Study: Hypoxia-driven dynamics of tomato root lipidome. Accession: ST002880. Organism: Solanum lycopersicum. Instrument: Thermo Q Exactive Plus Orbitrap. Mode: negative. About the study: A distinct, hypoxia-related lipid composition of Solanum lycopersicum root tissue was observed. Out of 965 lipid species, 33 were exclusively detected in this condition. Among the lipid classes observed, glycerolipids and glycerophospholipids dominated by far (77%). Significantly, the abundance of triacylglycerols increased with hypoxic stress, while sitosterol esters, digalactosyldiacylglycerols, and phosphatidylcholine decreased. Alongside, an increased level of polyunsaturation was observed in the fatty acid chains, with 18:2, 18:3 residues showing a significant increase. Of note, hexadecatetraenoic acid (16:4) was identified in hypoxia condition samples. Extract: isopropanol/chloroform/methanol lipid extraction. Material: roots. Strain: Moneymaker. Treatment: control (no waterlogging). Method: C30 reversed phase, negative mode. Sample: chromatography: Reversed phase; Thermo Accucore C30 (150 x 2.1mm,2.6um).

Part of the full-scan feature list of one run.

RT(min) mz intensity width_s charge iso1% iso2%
9.11 796.514 1.3e5 20 1 63 18
9.11 115.916 7.2e4 2 - - -
9.12 131.914 3.0e5 11 - - -
9.13 115.960 1.0e5 7 - - -
9.13 158.967 9.4e4 16 - - -
9.13 144.979 8.4e4 11 - - -
9.14 158.981 1.0e5 20 - - -
9.15 117.918 5.0e5 19 - - -
9.15 130.928 2.8e5 24 - - -
9.15 112.946 1.3e5 18 - - -
9.15 101.923 1.2e5 57 - - -
9.15 144.866 8.3e4 12 - - -
9.15 115.940 7.1e4 22 - - -
9.16 101.932 4.5e5 11 - - -
9.16 118.925 2.4e5 24 - - -
9.16 117.924 1.5e5 42 - - -
9.16 115.915 1.2e5 6 - - -
9.16 115.879 1.1e5 7 - - -
9.16 158.910 8.6e4 13 - - -
9.16 160.990 6.9e4 33 - - -
9.16 159.041 6.7e4 3 - - -
9.17 144.916 9.6e4 12 - - -
9.17 113.022 7.6e4 7 - - -
9.17 122.023 7.1e4 42 - - -
9.17 116.924 6.5e4 21 - - -
9.19 477.395 8.0e4 9 1 39 -
9.22 619.422 2.6e5 14 1 42 12
9.23 101.932 3.9e5 6 - - -
9.23 131.914 2.5e5 9 - - -
9.23 159.039 8.9e4 6 - - -
9.24 100.925 3.6e5 9 - - -
9.24 112.980 1.4e5 12 - - -
9.24 115.960 1.0e5 8 - - -
9.24 115.915 9.5e4 11 - - -
9.24 158.982 8.9e4 8 - - -
9.28 113.988 4.5e5 102 - - -
9.28 113.023 1.8e5 6 - - -
9.28 112.988 1.6e5 112 - - -
9.30 112.946 1.3e5 7 - - -
9.32 146.922 1.6e5 22 - - -
9.32 112.980 1.4e5 18 - - -
9.32 248.960 7.0e4 10 - - -
9.33 803.197 2.1e5 5 - - -
9.34 804.198 1.8e5 5 1 71 40
9.37 633.437 9.7e4 9 1 52 -
9.40 477.395 1.1e5 7 1 33 -
9.42 130.928 1.4e5 9 - - -
9.42 113.024 1.4e5 3 - - -
9.43 149.936 4.6e5 13 - - -
9.43 638.440 1.2e5 10 1 36 -
9.43 112.946 9.5e4 3 - - -
9.43 708.462 7.5e4 16 1 39 -
9.44 131.914 1.4e5 7 - - -
9.44 112.945 1.2e5 15 - - -
9.45 158.990 7.0e4 5 - - -
9.47 112.946 9.0e4 4 - - -
9.52 839.498 2.0e5 6 1 63 20
9.53 113.022 1.2e5 6 - - -
9.55 113.925 3.7e5 2 - - -
9.55 817.488 2.0e5 7 1 56 15
9.56 112.980 1.1e5 11 - - -
9.57 109.178 8.5e4 7 - - -
9.58 133.922 4.1e5 6 - - -
9.58 109.066 1.5e5 6 - - -
9.60 115.915 6.7e4 7 - - -
9.61 112.946 7.8e4 6 - - -
9.65 115.959 7.1e4 17 - - -
9.66 113.023 1.4e5 9 - - -
9.66 608.394 9.8e4 11 1 36 -
9.67 115.880 8.1e4 9 - - -
9.68 142.928 5.3e5 6 - - -
9.68 149.936 5.2e5 26 - - -
9.68 100.924 2.6e5 8 - - -
9.68 130.928 2.0e5 14 - - -
9.68 220.877 1.5e5 12 - - -
9.68 838.434 1.2e5 4 1 61 -
9.68 224.880 8.3e4 15 - - -
9.70 133.922 4.5e5 8 - - -
9.70 117.918 3.6e5 13 - - -
9.70 131.914 2.3e5 12 - - -
9.70 136.890 2.1e5 9 - - -
9.70 222.878 2.0e5 13 - - -
9.70 622.441 1.6e5 15 - - -
9.70 219.878 1.4e5 12 - - -
9.70 691.434 1.2e5 15 - - -
9.70 336.856 8.4e4 10 1 13 45
9.70 115.915 8.4e4 13 - - -
9.70 144.916 6.9e4 11 - - -
9.70 135.894 6.9e4 9 - - -
9.70 207.050 6.7e4 27 - - -
9.71 260.899 1.0e5 9 - - -
9.71 221.878 9.2e4 12 - - -
9.71 218.877 8.0e4 13 - - -
9.71 190.888 7.0e4 12 - - -
9.72 216.879 1.2e5 15 - - -
9.72 780.482 8.5e4 7 1 50 -
9.72 274.896 7.0e4 15 - - -
9.73 198.864 7.2e4 10 - - -
9.74 621.437 3.6e5 16 - - -
9.75 806.498 2.0e5 6 1 40 11
